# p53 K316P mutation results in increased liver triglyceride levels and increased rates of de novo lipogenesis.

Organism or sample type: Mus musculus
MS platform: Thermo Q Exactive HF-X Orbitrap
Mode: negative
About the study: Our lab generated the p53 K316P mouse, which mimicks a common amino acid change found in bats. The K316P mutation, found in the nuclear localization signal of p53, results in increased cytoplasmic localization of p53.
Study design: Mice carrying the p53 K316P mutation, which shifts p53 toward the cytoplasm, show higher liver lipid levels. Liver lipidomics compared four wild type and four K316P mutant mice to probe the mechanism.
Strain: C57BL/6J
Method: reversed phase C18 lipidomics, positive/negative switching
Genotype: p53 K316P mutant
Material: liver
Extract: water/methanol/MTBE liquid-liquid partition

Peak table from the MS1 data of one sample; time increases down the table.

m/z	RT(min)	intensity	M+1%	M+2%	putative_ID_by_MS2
797.6555	11.79	2.0e8	51	15
1670.3543	11.79	3.1e7	98	57
925.6643	11.79	1.2e7	55	15
863.6879	11.79	2.6e6	-	-
874.6677	11.79	2.5e6	61	-
849.6515	11.79	1.5e6	-	-
803.6667	11.79	1.5e6	-	-
1661.3282	11.79	1.2e6	89	-
754.5771	11.79	1.2e6	60	-
1644.3382	11.83	1.8e7	119	65
886.6565	11.83	2.7e6	60	-
1712.3240	11.83	2.4e6	97	-
218.7234	11.83	1.3e6	-	-
831.6614	11.85	3.8e8	53	15
771.6396	11.85	2.4e8	51	13
1618.3215	11.85	4.2e7	108	58
690.6052	11.85	1.6e7	48	13
899.6484	11.85	1.2e7	60	17
644.5997	11.85	9.4e6	43	13
821.6324	11.85	3.3e6	48	52
798.6043	11.85	2.5e6	59	-
756.5921	11.85	1.9e6	44	49
638.5739	11.87	8.1e6	46	-
1686.3104	11.87	5.1e6	109	54
848.6536	11.87	2.4e6	-	-
218.7277	11.87	1.5e6	-	-
680.6203	11.87	1.4e6	-	-
1609.2897	11.87	1.3e6	-	-
772.5874	11.90	1.2e7	46	15
664.5895	11.90	1.2e7	46	12
618.5839	11.90	8.1e6	45	9
592.5683	11.90	4.9e6	47	-
822.5989	11.90	2.3e6	-	-
1560.2468	11.90	1.8e6	-	-
808.6687	11.92	2.0e7	54	14
854.6742	11.92	2.0e7	51	17
654.5609	11.92	1.4e6	57	-
1641.3368	11.92	1.2e6	-	-
967.6354	11.92	1.2e6	43	-
844.6448	11.94	3.7e6	86	64
922.6616	11.94	1.3e6	-	-
782.6533	11.99	5.0e7	51	14
828.6592	11.99	4.9e7	54	16
818.6304	11.99	1.3e7	54	39
896.6458	11.99	5.8e6	49	18
620.6000	11.99	2.2e6	59	-
1615.3222	11.99	1.3e6	86	-
800.6739	12.01	1.7e6	25	-
877.7035	12.05	5.7e6	53	15
817.6826	12.05	3.5e6	46	15
834.6803	12.05	3.4e6	29	-
871.6937	12.05	2.1e6	63	-
774.6587	12.05	2.0e6	-	-
811.6719	12.05	1.2e6	67	-
637.5901	12.08	4.9e6	40	-
678.6053	12.10	4.5e6	40	-
632.5997	12.10	3.1e6	35	-	C41H78NO3-
726.5605	12.10	2.2e6	52	15
845.6768	12.12	1.1e8	52	15
785.6554	12.12	7.5e7	48	14
913.6642	12.12	8.5e6	48	14
1646.3538	12.12	6.6e6	102	52
1714.3405	12.12	2.1e6	107	72
835.6478	12.12	2.1e6	64	48
862.6674	12.12	1.9e6	57	-
664.6261	12.12	1.2e6	-	-
981.6518	12.12	1.2e6	72	27
652.5896	12.17	4.1e6	46	-
606.5840	12.17	2.7e6	44	9
828.6953	12.21	1.5e6	65	-
874.7006	12.21	1.3e6	-	-
796.6688	12.26	9.0e6	51	14
842.6744	12.26	8.9e6	58	17
832.6438	12.26	3.9e6	50	38
682.5927	12.35	4.4e6	-	-
684.5927	12.35	1.7e6	45	-
692.6210	12.37	7.4e7	49	12
646.6155	12.37	4.4e7	46	12	C42H81NO3 [M-H]-
876.6827	12.37	2.5e6	55	23
760.6083	12.37	2.1e6	44	-
390.3746	12.37	1.9e6	-	-
736.6475	12.37	1.3e6	35	-
791.5395	12.37	1.2e6	59	-
708.6523	12.37	1.1e6	50	-
859.6926	12.39	2.6e8	55	15
799.6713	12.39	1.6e8	51	14
1674.3849	12.39	2.4e7	110	63
927.6804	12.39	1.3e7	56	16
1742.3724	12.39	4.8e6	123	65
849.6633	12.39	3.7e6	48	38
801.6248	12.39	1.5e6	28	-
1664.3582	12.39	1.4e6	87	66
860.1509	12.39	1.3e6	-	-
995.6674	12.41	2.1e6	55	18
666.6057	12.44	7.8e7	46	12
620.5999	12.44	5.2e7	46	12
683.5961	12.44	2.4e6	-	-
734.5936	12.44	2.3e6	41	-
364.3592	12.44	1.7e6	-	-
1028.7718	12.44	1.2e6	68	-
